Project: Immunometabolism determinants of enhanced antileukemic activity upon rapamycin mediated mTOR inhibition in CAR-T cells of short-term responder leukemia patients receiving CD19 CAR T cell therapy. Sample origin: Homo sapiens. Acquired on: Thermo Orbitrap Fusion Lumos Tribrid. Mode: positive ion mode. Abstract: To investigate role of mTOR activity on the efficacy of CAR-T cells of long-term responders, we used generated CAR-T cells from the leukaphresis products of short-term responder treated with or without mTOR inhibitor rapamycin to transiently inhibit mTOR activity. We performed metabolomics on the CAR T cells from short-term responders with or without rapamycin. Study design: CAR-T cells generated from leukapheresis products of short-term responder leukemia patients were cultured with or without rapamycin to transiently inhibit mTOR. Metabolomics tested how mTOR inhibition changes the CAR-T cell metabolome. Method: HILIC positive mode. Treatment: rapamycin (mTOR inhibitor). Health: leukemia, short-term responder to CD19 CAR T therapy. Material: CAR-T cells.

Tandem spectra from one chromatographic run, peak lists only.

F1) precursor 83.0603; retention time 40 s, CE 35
n	m/z	Relative intensity [%]
1	42.0337	100

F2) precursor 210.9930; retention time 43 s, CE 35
n	m/z	Relative intensity [%]
1	43.0177	100
2	55.0541	45
3	62.0607	31
4	67.0542	45
5	68.9582	28
6	69.0696	56
7	81.0697	60
8	90.1036	28
9	95.0854	37
10	104.9919	30
11	177.9485	33

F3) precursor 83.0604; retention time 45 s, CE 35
n	m/z	Relative intensity [%]
1	42.0337	100

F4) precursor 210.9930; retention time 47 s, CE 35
n	m/z	Relative intensity [%]
1	43.0177	100
2	55.0540	37
3	59.0491	30
4	67.0539	27
5	69.0697	30
6	76.0804	27
7	81.0698	56
8	95.0854	56
9	106.1253	26
10	199.9513	26

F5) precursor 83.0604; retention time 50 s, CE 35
n	m/z	Relative intensity [%]
1	42.0337	100

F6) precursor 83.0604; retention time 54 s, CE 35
n	m/z	Relative intensity [%]
1	42.0337	100

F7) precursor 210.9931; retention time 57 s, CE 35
n	m/z	Relative intensity [%]
1	41.0384	52
2	43.0177	92
3	55.0540	63
4	81.0697	100
5	95.0600	54
6	135.1731	56
7	137.8736	51
8	148.1746	54

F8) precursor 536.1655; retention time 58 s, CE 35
n	m/z	Relative intensity [%]
1	73.0467	20
2	91.0572	12
3	149.0447	36
4	167.0552	24
5	221.0842	6
6	223.0635	6
7	225.0428	7
8	239.0948	7
9	281.0508	31
10	282.0512	3
11	283.0302	8
12	299.0615	100
13	300.0619	10
14	344.9758	14
15	359.0280	6
16	415.0361	9
17	503.1063	7

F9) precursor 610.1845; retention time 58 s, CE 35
n	m/z	Relative intensity [%]
1	73.0467	41
2	91.0572	29
3	149.0447	18
4	167.0552	11
5	221.0842	21
6	239.0948	24
7	268.9779	7
8	281.0507	11
9	285.0093	43
10	299.0613	32
11	344.9756	7
12	355.0692	100
13	356.0697	10
14	373.0797	4
15	400.9836	5
16	415.0359	5
17	418.9944	8
18	610.1818	6

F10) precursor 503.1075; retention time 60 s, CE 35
n	m/z	Relative intensity [%]
1	73.0467	34
2	91.0572	25
3	114.0732	3
4	149.0447	67
5	167.0552	47
6	221.0841	11
7	239.0947	14
8	265.0195	3
9	281.0506	35
10	282.0517	3
11	283.0301	11
12	299.0613	100
13	300.0618	11
14	341.0176	4
15	344.9756	24
16	359.0275	10
17	415.0356	14
18	503.1058	5

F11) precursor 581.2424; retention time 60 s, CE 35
n	m/z	Relative intensity [%]
1	83.0490	43
2	91.0540	7
3	141.0697	10
4	147.1166	41
5	151.0152	5
6	159.0802	9
7	163.0152	7
8	169.0757	4
9	175.0153	9
10	227.0465	9
11	239.0465	20
12	295.1090	4
13	337.0232	100
14	393.0855	36
15	413.0542	5
16	469.1165	17
17	525.1790	37
18	581.2411	81

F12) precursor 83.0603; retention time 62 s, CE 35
n	m/z	Relative intensity [%]
1	42.0337	100

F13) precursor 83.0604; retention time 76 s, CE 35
n	m/z	Relative intensity [%]
1	42.0337	100

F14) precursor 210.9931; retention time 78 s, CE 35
n	m/z	Relative intensity [%]
1	43.0177	67
2	45.0334	61
3	55.0542	63
4	59.0488	42
5	81.0445	100
6	81.0699	47
7	95.0600	54
8	133.0058	55
9	151.1223	63
10	152.8597	51
11	154.8755	54

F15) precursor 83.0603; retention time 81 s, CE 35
n	m/z	Relative intensity [%]
1	42.0337	100

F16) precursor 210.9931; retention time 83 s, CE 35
n	m/z	Relative intensity [%]
1	43.0178	100
2	45.0335	44
3	55.0540	38
4	57.0697	47
5	67.0540	67
6	76.9988	39
7	81.0698	58
8	82.0523	46
9	95.0601	38
10	95.0853	70
11	107.0853	52
12	115.9371	44
13	134.9389	44

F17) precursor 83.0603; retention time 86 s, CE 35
n	m/z	Relative intensity [%]
1	42.0337	100

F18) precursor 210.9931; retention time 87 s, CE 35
n	m/z	Relative intensity [%]
1	43.0177	100
2	54.0029	35
3	55.0541	37
4	67.0540	86
5	73.0382	32
6	81.0697	72
7	92.0067	35
8	95.0603	43
9	95.0854	97
10	96.0680	36
11	107.0853	47
12	123.0803	46
13	143.1586	35
14	144.0857	40
15	189.2036	38
16	196.9945	37

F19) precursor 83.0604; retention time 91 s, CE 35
n	m/z	Relative intensity [%]
1	42.0337	100

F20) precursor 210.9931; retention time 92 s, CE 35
n	m/z	Relative intensity [%]
1	43.0177	100
2	55.0541	56
3	67.0541	54
4	81.0445	61
5	81.0697	44
6	83.0853	33
7	92.0357	27
8	95.0853	81
9	112.0093	37

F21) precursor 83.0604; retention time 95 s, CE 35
n	m/z	Relative intensity [%]
1	42.0337	100

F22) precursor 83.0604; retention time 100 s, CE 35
n	m/z	Relative intensity [%]
1	42.0337	100

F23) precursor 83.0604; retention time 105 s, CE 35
n	m/z	Relative intensity [%]
1	42.0337	100

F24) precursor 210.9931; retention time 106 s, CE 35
n	m/z	Relative intensity [%]
1	41.0126	31
2	43.0177	100
3	55.0541	57
4	67.0541	74
5	71.0489	31
6	81.0444	31
7	81.0696	79
8	82.0522	40
9	83.0854	41
10	91.0540	46
11	91.9131	34
12	95.0856	58
13	126.9720	38
14	138.0904	39

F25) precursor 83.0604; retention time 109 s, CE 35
n	m/z	Relative intensity [%]
1	42.0337	100

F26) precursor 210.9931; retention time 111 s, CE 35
n	m/z	Relative intensity [%]
1	43.0177	100
2	46.0423	27
3	47.9321	28
4	55.0540	34
5	67.0543	41
6	81.0697	50
7	123.0803	31
8	128.8519	36
9	140.1299	29
10	158.8320	27
11	192.9740	30

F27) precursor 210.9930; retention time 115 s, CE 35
n	m/z	Relative intensity [%]
1	43.0177	100
2	55.0541	60
3	67.0540	41
4	69.0697	32
5	77.9095	29
6	79.0541	35
7	81.0447	35
8	81.0697	77
9	95.0489	36
10	95.0853	73
11	178.1482	32

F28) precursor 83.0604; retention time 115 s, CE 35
n	m/z	Relative intensity [%]
1	42.0337	100

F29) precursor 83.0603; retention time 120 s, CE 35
n	m/z	Relative intensity [%]
1	42.0337	100

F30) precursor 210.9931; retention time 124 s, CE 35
n	m/z	Relative intensity [%]
1	41.0385	43
2	43.0178	82
3	55.0542	100
4	57.0697	65
5	59.0491	45
6	67.0539	99
7	81.0444	50
8	81.0696	66
9	95.0854	98
10	162.8159	45
11	164.9765	54

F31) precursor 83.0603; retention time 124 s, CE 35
n	m/z	Relative intensity [%]
1	42.0337	100

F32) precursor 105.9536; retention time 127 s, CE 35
n	m/z	Relative intensity [%]
1	42.0337	48
2	44.0493	53
3	45.0333	72
4	65.0384	25
5	70.0649	100
6	88.0755	92

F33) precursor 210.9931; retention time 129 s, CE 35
n	m/z	Relative intensity [%]
1	41.0385	42
2	43.0177	100
3	55.0541	53
4	69.0697	33
5	78.0814	28
6	81.0696	49
7	91.0542	55
8	95.0854	56
9	163.9776	34

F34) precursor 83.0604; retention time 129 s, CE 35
n	m/z	Relative intensity [%]
1	42.0337	100

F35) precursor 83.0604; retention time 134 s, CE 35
n	m/z	Relative intensity [%]
1	42.0337	100

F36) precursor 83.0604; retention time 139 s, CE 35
n	m/z	Relative intensity [%]
1	42.0337	100

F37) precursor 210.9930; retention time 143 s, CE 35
n	m/z	Relative intensity [%]
1	43.0177	100
2	55.0541	58
3	57.0333	29
4	60.9854	28
5	67.0541	45
6	69.0698	35
7	81.0445	33
8	81.0697	49
9	85.0646	30
10	91.0539	30
11	95.0492	38
12	95.0854	68
13	99.9313	32
14	104.0174	27
15	105.0697	35
16	109.1011	39
17	149.0591	37
18	190.0656	30

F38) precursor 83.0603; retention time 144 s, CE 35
n	m/z	Relative intensity [%]
1	42.0337	100

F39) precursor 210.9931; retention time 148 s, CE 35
n	m/z	Relative intensity [%]
1	43.0177	100
2	52.9072	50
3	55.0541	79
4	59.0603	54
5	67.0542	97
6	68.9492	58
7	81.0447	69
8	81.0699	79
9	92.8849	68
10	93.0696	96
11	95.0730	48
12	98.9243	51
13	119.1087	54
14	151.1113	62
15	161.0283	53

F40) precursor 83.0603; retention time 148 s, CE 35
n	m/z	Relative intensity [%]
1	42.0337	100

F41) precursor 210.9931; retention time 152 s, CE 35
n	m/z	Relative intensity [%]
1	43.0177	100
2	55.0541	59
3	65.0451	32
4	67.0541	67
5	81.0696	59
6	95.0855	44
7	193.1335	30
8	207.0403	32

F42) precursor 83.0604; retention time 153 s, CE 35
n	m/z	Relative intensity [%]
1	42.0337	100

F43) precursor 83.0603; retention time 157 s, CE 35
n	m/z	Relative intensity [%]
1	42.0337	100

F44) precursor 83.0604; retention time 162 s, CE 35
n	m/z	Relative intensity [%]
1	42.0337	100

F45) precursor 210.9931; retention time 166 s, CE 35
n	m/z	Relative intensity [%]
1	43.0177	94
2	48.9109	39
3	55.0541	69
4	57.0698	43
5	67.0540	85
6	81.0447	50
7	81.0698	70
8	83.0489	54
9	93.0698	76
10	95.0489	48
11	95.0854	100
12	109.1010	52
13	109.9982	46

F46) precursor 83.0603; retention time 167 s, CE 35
n	m/z	Relative intensity [%]
1	42.0337	100

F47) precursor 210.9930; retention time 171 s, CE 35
n	m/z	Relative intensity [%]
1	43.0177	100
2	55.0541	44
3	57.0696	26
4	67.0541	52
5	69.0697	37
6	81.0446	39
7	81.0696	48
8	86.0270	26
9	95.0852	44
10	109.0640	31
11	109.1080	28
12	130.0889	28
13	193.1124	27

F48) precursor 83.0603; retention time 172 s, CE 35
n	m/z	Relative intensity [%]
1	42.0337	100

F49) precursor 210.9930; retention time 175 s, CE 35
n	m/z	Relative intensity [%]
1	43.0177	96
2	46.9050	44
3	55.8971	43
4	56.9817	47
5	57.0696	52
6	67.0540	100
7	77.9073	47
8	81.0445	79
9	81.0696	77
10	86.9454	75
11	93.0697	53
12	95.0853	64

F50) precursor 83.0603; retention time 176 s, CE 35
n	m/z	Relative intensity [%]
1	42.0337	100

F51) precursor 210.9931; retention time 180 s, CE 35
n	m/z	Relative intensity [%]
1	43.0177	100
2	51.0689	27
3	55.0540	44
4	57.0697	40
5	67.0539	33
6	79.0541	39
7	79.9393	33
8	81.0697	30
9	93.0698	33
10	94.1137	31
11	95.0601	30
12	95.0854	37
13	105.0697	32
14	107.0851	40
15	109.0646	34
16	116.8613	27
17	191.9964	38
18	207.9038	39

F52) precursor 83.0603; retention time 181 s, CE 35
n	m/z	Relative intensity [%]
1	42.0337	100

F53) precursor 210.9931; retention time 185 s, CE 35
n	m/z	Relative intensity [%]
1	41.0385	27
2	43.0177	100
3	55.0540	82
4	59.0489	28
5	67.0541	50
6	69.0697	41
7	95.0855	65
8	113.8703	29
9	173.8905	30

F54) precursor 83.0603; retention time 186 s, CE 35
n	m/z	Relative intensity [%]
1	42.0337	100

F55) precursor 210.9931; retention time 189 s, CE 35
n	m/z	Relative intensity [%]
1	41.9711	40
2	42.9713	38
3	43.0177	100
4	55.0541	65
5	67.0541	60
6	81.0446	45
7	81.0698	58
8	83.0857	39
9	91.0537	48
10	95.0854	58
11	97.0648	51
12	98.8894	36
13	104.9377	36
14	109.1008	77

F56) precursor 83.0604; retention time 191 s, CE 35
n	m/z	Relative intensity [%]
1	42.0337	100

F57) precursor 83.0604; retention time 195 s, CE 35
n	m/z	Relative intensity [%]
1	42.0337	100

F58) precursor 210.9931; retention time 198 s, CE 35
n	m/z	Relative intensity [%]
1	43.0177	100
2	55.0541	34
3	67.0540	58
4	69.0696	29
5	79.0540	32
6	81.0445	29
7	81.0697	44
8	93.0698	39
9	95.0853	55
10	137.1073	31

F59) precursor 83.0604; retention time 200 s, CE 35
n	m/z	Relative intensity [%]
1	42.0337	100

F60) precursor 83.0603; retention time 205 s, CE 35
n	m/z	Relative intensity [%]
1	42.0337	100

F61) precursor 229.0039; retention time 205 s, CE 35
n	m/z	Relative intensity [%]
1	43.0177	51
2	55.0541	44
3	57.0697	58
4	60.0442	100
5	67.0541	54
6	69.0696	31
7	80.9997	28
8	81.0696	68
9	83.0852	35
10	95.0853	74
11	96.0885	32
12	109.1010	43
13	145.9661	86
14	163.9766	41
15	164.9767	50
16	186.0166	27
17	205.9873	82
18	206.9876	28

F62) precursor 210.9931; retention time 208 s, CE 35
n	m/z	Relative intensity [%]
1	43.0177	100
2	45.0105	48
3	55.0541	87
4	67.0541	97
5	69.0698	44
6	81.0446	58
7	81.0695	54
8	83.0488	49
9	90.0825	47
10	203.2514	46

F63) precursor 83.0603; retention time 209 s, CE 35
n	m/z	Relative intensity [%]
1	42.0337	100

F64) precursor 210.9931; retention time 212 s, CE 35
n	m/z	Relative intensity [%]
1	43.0177	100
2	45.9352	28
3	55.0541	41
4	55.0854	28
5	67.0541	48
6	81.0696	41
7	91.0541	43
8	95.0854	40
9	101.9344	28
10	107.0854	29
11	205.9583	30

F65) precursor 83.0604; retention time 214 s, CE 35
n	m/z	Relative intensity [%]
1	42.0337	100

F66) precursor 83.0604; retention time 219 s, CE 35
n	m/z	Relative intensity [%]
1	42.0337	100

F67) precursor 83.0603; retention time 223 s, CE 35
n	m/z	Relative intensity [%]
1	42.0337	100

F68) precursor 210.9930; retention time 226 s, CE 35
n	m/z	Relative intensity [%]
1	43.0178	100
2	57.0697	49
3	63.8973	37
4	67.0540	68
5	81.0446	70
6	81.0697	60
7	86.9453	43
8	127.8788	39
9	144.9660	40
10	151.1110	42
11	164.0346	42
12	169.0720	47
13	193.1337	51
14	200.9353	37

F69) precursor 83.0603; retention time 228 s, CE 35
n	m/z	Relative intensity [%]
1	42.0337	100

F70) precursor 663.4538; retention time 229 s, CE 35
n	m/z	Relative intensity [%]
1	251.0462	4
2	327.0775	47
3	383.1397	61
4	384.1436	3
5	439.2023	68
6	440.2054	5
7	495.2648	100
8	496.2679	6
9	551.3274	29
10	607.3899	34
11	608.3942	3
12	663.4526	19

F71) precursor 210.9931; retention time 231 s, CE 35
n	m/z	Relative intensity [%]
1	43.0177	100
2	44.0317	32
3	52.9136	33
4	55.0541	48
5	57.0697	48
6	67.0541	66
7	81.0698	53
8	82.0523	38
9	86.9456	38
10	89.0548	30
11	107.0850	30
12	109.1008	43
13	151.1219	34
14	163.9773	31
15	195.0061	38

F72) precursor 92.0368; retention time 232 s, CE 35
n	m/z	Relative intensity [%]
1	46.0832	59
2	52.0181	85
3	66.0417	100
4	82.4570	73

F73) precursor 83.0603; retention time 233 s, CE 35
n	m/z	Relative intensity [%]
1	42.0337	100

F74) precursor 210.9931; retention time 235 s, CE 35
n	m/z	Relative intensity [%]
1	43.0178	100
2	55.0541	73
3	67.0542	62
4	81.0444	52
5	81.0696	45
6	95.0852	63
7	96.9894	40
